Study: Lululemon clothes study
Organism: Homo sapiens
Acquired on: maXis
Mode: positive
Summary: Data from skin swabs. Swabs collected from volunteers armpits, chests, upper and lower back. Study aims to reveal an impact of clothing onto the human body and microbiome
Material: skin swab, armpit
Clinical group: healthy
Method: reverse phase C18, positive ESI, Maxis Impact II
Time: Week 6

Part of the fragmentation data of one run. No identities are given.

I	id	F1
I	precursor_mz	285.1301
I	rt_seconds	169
 ProductMz  rel. int.
  285.1310      1.000
  281.0266      0.130
  274.0431      0.098
  273.1142      0.118
  266.0744      0.106
  258.8989      0.087
  258.0824      0.106
  249.0985      0.079
  232.1083      0.134
  228.8823      0.110
  215.0606      0.126
  156.0317      0.087
  153.9986      0.075
  141.0891      0.110
  123.0803      0.126

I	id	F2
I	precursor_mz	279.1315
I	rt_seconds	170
 ProductMz  rel. int.
  279.1320      1.000
  277.1043      0.070
  276.0775      0.054
  275.1485      0.034
  273.0385      0.075
  267.0855      0.072
  266.9066      0.062
  263.0780      0.075
  262.1034      0.111
  261.1145      0.070
  254.0575      0.096
  249.1015      0.067
  247.0971      0.057
  238.0961      0.070
  236.2039      0.041
  222.0526      0.041
  216.0693      0.036
  211.0752      0.041
  181.0512      0.057
  172.0917      0.072
  170.0678      0.070
  169.0582      0.333
  152.0360      0.152
  125.0411      0.065
  113.0630      0.057
  109.0261      0.075

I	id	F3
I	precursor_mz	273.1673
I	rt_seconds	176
 ProductMz  rel. int.
  273.1665      1.000
  255.1478      0.119
  254.1620      0.231
  247.7986      0.091
  231.9837      0.273
  227.1139      0.280
  209.0805      0.133
  200.9317      0.133
  197.1528      0.210
  194.0446      0.175
  189.1162      0.147
  151.0715      0.203
  151.0422      0.112
  139.0784      0.210

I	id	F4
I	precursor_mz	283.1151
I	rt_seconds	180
 ProductMz  rel. int.
  283.1147      1.000
  268.8850      0.122
  267.1115      0.127
  265.0909      0.127
  263.9022      0.099
  263.1102      0.116
  261.0501      0.099
  247.1315      0.094
  238.0929      0.177
  237.1505      0.122
  236.0263      0.094
  222.0703      0.182
  198.1160      0.155
  193.0888      0.144
  193.0694      0.099
  181.0527      0.133
  159.0009      0.099
  137.0568      0.155
  107.0843      0.088

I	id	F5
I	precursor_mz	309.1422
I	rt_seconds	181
 ProductMz  rel. int.
  309.1408      1.000
  307.1529      0.082
  306.1172      0.087
  296.1783      0.073
  293.1052      0.100
  291.1360      0.173
  291.0597      0.119
  288.0776      0.046
  287.0982      0.132
  274.1254      0.137
  273.0417      0.091
  265.1517      0.114
  257.0990      0.114
  253.0047      0.105
  249.2303      0.064
  249.1895      0.059
  249.1162      0.160
  248.9443      0.146
  248.8972      0.082
  239.0865      0.078
  233.0770      0.082
  232.0778      0.105
  220.9884      0.137
  202.1050      0.119
  192.9836      0.078
  191.1070      0.119
  179.0071      0.132
  175.1355      0.119
  173.1304      0.155
  170.0626      0.091
  165.0668      0.151
  163.0644      0.105
  150.0575      0.091
  140.0525      0.105
  139.0515      0.178
  107.0328      0.110

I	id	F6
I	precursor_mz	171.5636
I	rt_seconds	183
 ProductMz  rel. int.
  169.0593      0.387
  164.0575      0.261
  163.0184      0.270
  161.2055      0.108
  160.1604      0.099
  160.0747      0.288
  160.0548      1.000
  155.0256      0.324
  151.1351      0.090
  151.0523      0.811
  125.1033      0.315
  113.9630      0.252
  111.0837      0.261
  105.0333      0.279

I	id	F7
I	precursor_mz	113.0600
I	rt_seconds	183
 ProductMz  rel. int.
  113.0590      1.000
   99.4063      0.047

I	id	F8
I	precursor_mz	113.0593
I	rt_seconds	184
 ProductMz  rel. int.
  113.0606      1.000

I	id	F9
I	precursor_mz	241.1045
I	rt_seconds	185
 ProductMz  rel. int.
  241.1046      1.000
  228.0909      0.084
  223.1314      0.040
  205.1203      0.048
  203.1145      0.052
  180.9925      0.044
  178.0814      0.054
  178.0123      0.068
  122.0729      0.048
  105.0438      0.056
   95.0456      0.040

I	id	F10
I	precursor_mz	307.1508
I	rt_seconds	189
 ProductMz  rel. int.
  307.1482      1.000
  305.1336      0.129
  295.0864      0.155
  289.1334      0.142
  283.0468      0.155
  282.0627      0.148
  274.9341      0.181
  270.8777      0.123
  266.0810      0.116
  263.0782      0.103
  260.9957      0.110
  260.9346      0.116
  221.1012      0.065
  221.0686      0.155
  220.9354      0.090
  216.1222      0.148
  209.0290      0.206
  203.1229      0.077
  190.1009      0.155
  175.1041      0.206
  109.1031      0.148

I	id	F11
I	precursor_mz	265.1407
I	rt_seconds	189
 ProductMz  rel. int.
  265.1413      1.000
  263.1169      0.049
  249.1457      0.071
  249.0986      0.079
  249.0468      0.071
  246.9940      0.082
  246.0685      0.052
  236.9698      0.065
  230.9872      0.068
  225.1498      0.060
  221.0509      0.060
  214.0718      0.079
  209.1175      0.111
  205.0632      0.090
  205.0347      0.054
  197.1168      0.071
  191.1072      0.046
  190.0954      0.079
  139.0411      0.076
  124.0434      0.049
  119.0879      0.076

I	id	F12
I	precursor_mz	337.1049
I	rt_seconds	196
 ProductMz  rel. int.
  337.1008      1.000
  320.1412      0.142
  314.8540      0.217
  276.0307      0.125
  269.1556      0.050
  263.0775      0.142
  259.0810      0.217
  259.0425      0.075
  258.1106      0.225
  257.0737      0.333
  233.1131      0.183
  233.0736      0.217
  226.0495      0.217
  168.1408      0.183
